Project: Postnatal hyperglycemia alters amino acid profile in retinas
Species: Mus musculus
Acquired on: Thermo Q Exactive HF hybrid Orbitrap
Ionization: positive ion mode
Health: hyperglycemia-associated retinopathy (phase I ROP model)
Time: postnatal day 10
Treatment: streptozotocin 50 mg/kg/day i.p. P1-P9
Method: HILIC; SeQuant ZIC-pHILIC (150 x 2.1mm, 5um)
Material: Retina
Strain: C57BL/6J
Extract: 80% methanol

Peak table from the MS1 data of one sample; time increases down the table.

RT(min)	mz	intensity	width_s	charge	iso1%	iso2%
0.16	199.1802	4.8e5	16	1	9	-
0.16	151.0962	9.8e4	8	-	-	-
0.16	235.9126	8.0e4	19	-	-	-
0.16	218.1536	6.5e4	26	-	-	-
0.16	168.1227	5.4e4	8	-	-	-
0.16	97.0402	4.7e4	16	-	-	-
0.16	238.1645	3.8e4	15	-	-	-
0.19	123.0554	1.8e5	21	1	5	-
0.19	185.1170	3.8e4	20	-	-	-
0.22	202.1434	8.7e4	15	1	9	-
0.22	233.9145	8.2e4	26	-	-	-
0.22	228.2320	6.1e4	163	-	-	-
0.22	167.1065	5.2e4	17	-	-	-
0.25	102.0918	8.3e4	27	-	-	-
0.25	114.0441	6.0e4	14	-	-	-
0.25	83.0744	3.8e4	20	-	-	-
0.27	114.0914	4.4e5	11	1	6	-
0.29	536.1654	6.4e4	38	1	40	28
0.32	320.2428	7.3e4	165	-	-	-
0.34	114.0915	4.2e5	5	1	6	-
0.34	303.2162	4.8e4	159	1	22	-
0.36	84.0450	5.2e4	58	-	-	-
0.41	104.1074	7.9e4	71	-	-	-
0.43	114.0916	4.0e5	15	-	-	-
0.88	114.0916	3.3e5	19	-	-	-
0.95	98.0718	2.0e5	8	-	-	-
0.95	125.0823	9.0e4	224	-	-	-
0.95	140.0818	9.0e4	9	-	-	-
0.95	122.0715	7.9e4	9	-	-	-
0.95	137.0822	7.3e4	5	-	-	-
0.95	179.0926	4.1e4	8	-	-	-
0.95	136.0869	3.8e4	13	-	-	-
0.95	149.0820	3.7e4	9	-	-	-
0.97	101.0714	6.9e4	94	-	-	-
1.70	168.9459	1.8e5	128	-	-	-
1.82	73.0767	9.4e4	5	-	-	-
1.84	84.0563	5.4e4	120	-	-	-
2.02	256.0586	7.5e4	129	-	-	-
2.02	145.9854	6.5e4	155	-	-	-
2.15	102.1282	5.0e5	157	-	-	-
2.15	296.0512	3.7e4	128	-	-	-
2.18	234.9175	9.9e4	128	-	-	-
2.18	106.9720	4.7e4	130	-	-	-
2.20	144.9275	8.8e4	129	-	-	-
2.27	193.0946	1.3e5	116	-	-	-
2.27	261.1206	5.6e4	125	-	-	-
2.29	250.0506	1.1e5	7	-	-	-
2.31	858.5260	3.6e4	12	1	56	-
2.34	256.1652	5.5e4	88	-	-	-
2.34	212.1505	4.1e4	29	-	-	-
2.36	213.0982	3.6e5	35	-	-	-
2.36	194.0843	9.2e4	38	-	-	-
2.36	909.5472	5.4e4	16	1	75	-
2.36	240.1420	4.7e4	152	-	-	-
2.38	166.0974	5.6e4	158	-	-	-
2.38	130.9666	4.4e4	139	-	-	-
2.40	627.5346	1.9e5	15	1	45	11
2.40	634.5407	8.3e4	14	1	52	-
2.40	334.4782	5.9e4	12	-	-	-
2.40	400.2440	5.9e4	160	-	-	-
2.40	599.5037	4.5e4	10	-	-	-
2.43	904.5911	3.7e5	18	1	50	23
2.43	662.5722	2.5e5	14	1	41	12
2.43	880.5124	1.3e5	20	1	65	27
2.43	658.5406	1.3e5	14	1	39	-
2.43	812.5439	9.1e4	19	1	47	47
2.43	564.5351	7.7e4	12	1	53	-
2.43	419.3152	7.3e4	174	-	-	-
2.43	680.4802	7.1e4	12	1	37	-
2.43	612.5566	6.5e4	12	1	31	-
2.43	686.5724	6.0e4	12	1	62	-
2.43	648.6294	5.6e4	14	1	56	-
2.43	276.1074	5.1e4	151	-	-	-
2.43	887.5642	4.5e4	15	1	58	-
2.43	820.5847	4.1e4	15	1	77	-
2.43	790.5597	4.1e4	10	1	58	-
2.43	334.7292	3.7e4	10	-	-	-
2.43	434.7798	3.6e4	11	-	-	-
2.43	548.5405	3.6e4	9	-	-	-
2.45	566.5508	2.5e5	15	1	42	9
2.45	776.5594	2.4e5	21	1	47	21
2.45	538.5195	2.2e5	14	1	39	-
2.45	724.5279	1.7e5	19	1	58	-
2.45	752.5599	1.1e5	18	1	55	-
2.45	876.5596	8.2e4	17	1	48	-
2.45	830.5696	7.7e4	21	1	60	-
2.45	734.9268	5.0e4	18	-	-	-
2.45	908.5435	4.9e4	11	-	-	-
2.45	760.9616	4.8e4	18	-	-	-
2.45	884.5443	4.7e4	16	1	67	-
2.45	741.5258	4.4e4	18	-	-	-
2.45	663.4541	4.2e4	6	-	-	-
2.45	812.5215	3.7e4	16	-	-	-
2.45	313.1754	3.7e4	149	-	-	-
2.47	554.1758	3.3e5	13	1	36	27
2.47	628.1950	2.3e5	13	1	54	34
2.47	774.5432	2.3e5	18	1	53	-
2.47	836.5216	1.5e5	16	1	48	-
2.47	702.2140	1.5e5	13	1	59	42
2.47	746.6058	1.4e5	19	1	47	-
2.47	718.5386	1.4e5	23	1	50	-
2.47	804.5537	1.4e5	19	-	-	-
2.47	776.2327	8.1e4	13	1	79	58
2.47	814.6330	7.6e4	16	1	57	-
2.47	862.6318	7.1e4	16	1	55	-
2.47	838.6332	6.6e4	16	1	63	-
2.47	902.5757	5.8e4	15	-	-	-
2.47	767.5424	5.7e4	11	-	-	-
2.47	850.2511	5.3e4	11	1	82	72
2.47	734.2142	4.8e4	16	-	-	-
2.47	416.3732	4.5e4	8	-	-	-
2.47	506.2538	4.4e4	11	-	-	-
2.47	864.6473	4.2e4	8	-	-	-
2.47	594.5823	4.1e4	10	-	-	-
2.47	212.0403	3.7e4	18	-	-	-
2.50	730.5388	3.4e5	18	1	46	-
2.50	708.5447	3.4e5	20	1	19	-
2.50	480.1569	2.8e5	15	1	33	30
2.50	756.5531	2.7e5	29	1	58	-
2.50	780.5540	2.3e5	18	1	46	-
2.50	790.5381	2.2e5	19	1	47	-
2.50	854.5694	1.9e5	15	1	54	-
2.50	720.5546	1.8e5	20	1	43	-
2.50	778.5384	1.6e5	20	1	51	-
2.50	750.5440	1.5e5	22	1	47	-
2.50	746.5703	1.5e5	21	1	52	-
2.50	366.3726	1.5e5	16	-	-	-
2.50	754.5373	1.4e5	27	-	-	-
2.50	463.1302	1.4e5	15	1	38	-
2.50	728.5210	9.8e4	32	-	-	-
2.50	744.5541	9.2e4	23	-	-	-
2.50	453.4049	9.0e4	15	1	32	-
2.50	654.3320	8.6e4	14	1	39	-
2.50	718.5747	8.0e4	18	1	46	-
2.50	813.6838	7.1e4	18	1	43	-
2.50	445.1197	6.3e4	13	-	-	-
2.50	702.5435	5.2e4	16	-	-	-
2.50	190.0711	5.1e4	12	-	-	-
2.50	692.5226	4.0e4	12	-	-	-
2.50	774.6007	4.0e4	15	-	-	-
2.50	858.6005	3.8e4	18	-	-	-
2.53	678.5068	3.1e5	18	1	38	-
2.53	371.1009	1.3e5	18	1	23	-
2.53	362.3412	7.0e4	14	-	-	-
2.53	720.5908	4.9e4	19	1	59	-
2.53	256.8502	3.7e4	15	-	-	-
2.56	399.2502	4.2e5	14	1	19	-
2.56	300.1983	3.5e5	15	2	33	-
2.56	704.5229	3.3e5	20	1	44	-
2.56	389.1112	2.7e5	16	1	19	20
2.56	406.1378	1.6e5	16	1	25	-
2.56	405.2896	1.3e5	15	-	-	-
2.56	310.3099	1.1e5	20	-	-	-
2.56	364.3569	1.0e5	15	-	-	-
2.56	740.5227	9.8e4	18	-	-	-
2.56	352.3206	9.0e4	17	-	-	-
2.56	766.5352	8.8e4	24	-	-	-
2.56	430.2432	7.0e4	15	-	-	-
2.56	350.2064	4.5e4	14	-	-	-
2.56	360.3256	4.3e4	9	-	-	-
2.56	315.0925	3.9e4	10	-	-	-
2.59	466.1752	2.4e5	17	1	20	-
2.59	356.3518	1.9e5	15	1	25	-
2.59	418.2429	1.8e5	15	-	-	-
2.59	332.1189	1.8e5	15	-	-	-
2.59	297.0821	1.6e5	15	-	-	-
2.59	550.2328	1.6e5	14	1	29	-
2.59	312.3256	1.3e5	14	1	21	-
2.59	347.2479	1.2e5	17	-	-	-
2.59	616.4629	1.1e5	18	-	-	-
2.59	472.1784	1.0e5	15	-	-	-
2.59	354.3361	9.9e4	15	1	34	-
2.59	340.2841	8.7e4	13	-	-	-
2.59	805.5568	8.2e4	18	-	-	-
2.59	452.3213	8.1e4	15	-	-	-
2.59	303.2314	7.4e4	18	-	-	-
2.59	755.5408	7.0e4	26	-	-	-
2.59	565.3149	6.9e4	15	-	-	-
2.59	350.3044	6.1e4	17	-	-	-
2.59	674.5045	5.9e4	14	-	-	-
2.59	796.5852	5.7e4	19	-	-	-
2.59	308.2944	5.6e4	12	-	-	-
2.59	425.3731	5.3e4	13	-	-	-
2.59	316.2842	5.3e4	20	-	-	-
2.59	484.3841	4.8e4	14	-	-	-
2.59	331.2471	4.7e4	7	-	-	-
2.59	449.1486	4.5e4	14	-	-	-
2.59	468.1908	4.4e4	12	-	-	-
2.59	383.2173	4.0e4	55	-	-	-
2.59	329.2468	4.0e4	14	-	-	-
2.59	451.1643	3.9e4	12	-	-	-
2.59	336.3256	3.8e4	15	-	-	-
2.59	322.1857	3.8e4	22	-	-	-
2.59	572.4367	3.8e4	12	-	-	-
2.59	760.1982	3.7e4	16	-	-	-
2.59	734.2031	3.7e4	19	-	-	-
2.62	307.1899	4.5e5	13	1	19	-
2.62	293.1904	2.9e5	18	2	32	-
2.62	223.0634	2.4e5	17	-	-	-
2.62	731.6062	2.3e5	25	1	43	-
